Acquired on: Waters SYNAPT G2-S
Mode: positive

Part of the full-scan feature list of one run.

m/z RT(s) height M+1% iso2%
277.1045 118 1.4e4 - -
261.1301 118 7.4e3 - -
217.1045 118 6.6e3 - -
722.5054 118 3.1e3 - -
531.3071 118 2.9e3 - -
430.2423 118 2.6e3 - -
417.2591 118 2.2e3 - -
309.2177 118 1.3e3 - -
514.2811 122 7.2e3 - -
473.2633 122 3.2e3 - -
552.2356 122 2.7e3 - -
316.2114 122 1.8e3 - -
590.1915 122 1.5e3 - -
379.3046 122 1.3e3 - -
153.0664 125 2.5e3 - -
836.2326 125 1.9e3 - -
122.0237 125 1.4e3 - -
154.0495 125 1.3e3 - -
792.5705 130 1.3e3 - -
136.0395 134 6.2e3 - -
848.5490 139 2.2e3 - -
793.5470 139 1.5e3 - -
822.5670 139 1.5e3 60 -
822.5187 142 1.8e3 - -
562.3462 142 1.4e3 - -
664.4584 147 1.4e3 - -
812.5962 147 1.3e3 - -
730.5262 147 1.3e3 - -
849.4424 151 2.5e3 - -
725.2273 151 1.5e3 - -
726.2258 151 1.3e3 - -
801.2442 154 5.3e3 - -
676.4148 154 2.0e3 - -
622.4025 154 1.9e3 - -
606.3736 154 1.7e3 - -
520.3041 154 1.3e3 - -
594.3739 159 3.0e3 33 -
464.2797 163 6.0e3 25 -
580.3576 163 5.5e3 30 -
319.1148 163 2.1e3 - -
